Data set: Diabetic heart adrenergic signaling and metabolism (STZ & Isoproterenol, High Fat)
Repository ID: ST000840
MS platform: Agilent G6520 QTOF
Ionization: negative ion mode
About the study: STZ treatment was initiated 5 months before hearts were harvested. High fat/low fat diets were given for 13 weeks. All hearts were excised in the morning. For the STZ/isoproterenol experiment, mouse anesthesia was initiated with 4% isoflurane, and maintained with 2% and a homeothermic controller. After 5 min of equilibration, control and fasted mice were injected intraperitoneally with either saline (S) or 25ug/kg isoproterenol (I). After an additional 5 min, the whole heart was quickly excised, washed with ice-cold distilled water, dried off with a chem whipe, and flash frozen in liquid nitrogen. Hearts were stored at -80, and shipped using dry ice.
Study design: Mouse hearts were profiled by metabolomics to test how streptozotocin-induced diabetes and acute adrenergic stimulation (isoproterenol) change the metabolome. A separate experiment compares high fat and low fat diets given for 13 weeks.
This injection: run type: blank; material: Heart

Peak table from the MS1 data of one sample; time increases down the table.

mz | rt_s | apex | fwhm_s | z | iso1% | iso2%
927.778 | 471 | 1.5e3 | 8 | - | - | -
834.765 | 471 | 1.4e3 | 9 | - | - | -
692.868 | 472 | 2.6e3 | 6 | - | - | -
176.032 | 472 | 2.3e3 | 26 | - | - | -
465.116 | 472 | 2.1e3 | 13 | - | - | -
697.901 | 472 | 1.7e3 | 10 | - | - | -
732.839 | 472 | 1.5e3 | 6 | - | - | -
600.951 | 472 | 1.4e3 | 10 | - | - | -
770.815 | 472 | 1.4e3 | 8 | - | - | -
884.864 | 473 | 2.9e3 | 32 | - | - | -
576.883 | 473 | 2.6e3 | 51 | - | - | -
690.961 | 473 | 2.2e3 | 98 | - | - | -
657.874 | 473 | 1.9e3 | 10 | - | - | -
1159.956 | 473 | 1.5e3 | 16 | - | - | -
976.726 | 473 | 1.5e3 | 12 | - | - | -
745.864 | 473 | 1.5e3 | 8 | - | - | -
369.971 | 473 | 1.5e3 | 26 | - | - | -
814.778 | 473 | 1.4e3 | 4 | - | - | -
874.753 | 473 | 1.4e3 | 16 | - | - | -
672.912 | 474 | 4.6e3 | 100 | - | - | -
826.864 | 474 | 3.1e3 | 20 | - | - | -
576.876 | 474 | 2.5e3 | 11 | - | - | -
516.848 | 474 | 2.4e3 | 13 | - | - | -
494.887 | 474 | 2.4e3 | 74 | - | - | -
774.829 | 474 | 2.1e3 | 14 | - | - | -
591.908 | 474 | 1.4e3 | 41 | - | - | -
860.858 | 475 | 2.9e3 | 14 | - | - | -
822.814 | 475 | 1.9e3 | 11 | - | - | -
832.808 | 475 | 1.5e3 | 19 | - | - | -
714.898 | 476 | 4.0e3 | 39 | - | - | -
642.529 | 476 | 3.4e3 | 142 | - | - | -
534.877 | 476 | 1.7e3 | 59 | - | - | -
854.801 | 476 | 1.5e3 | 10 | - | - | -
256.922 | 476 | 1.5e3 | 18 | - | - | -
738.966 | 477 | 4.1e3 | 45 | - | - | -
926.826 | 477 | 2.7e3 | 17 | - | - | -
552.839 | 477 | 2.2e3 | 5 | - | - | -
657.921 | 477 | 2.1e3 | 9 | - | - | -
796.866 | 478 | 3.1e3 | 19 | - | - | -
704.488 | 478 | 2.2e3 | 97 | - | - | -
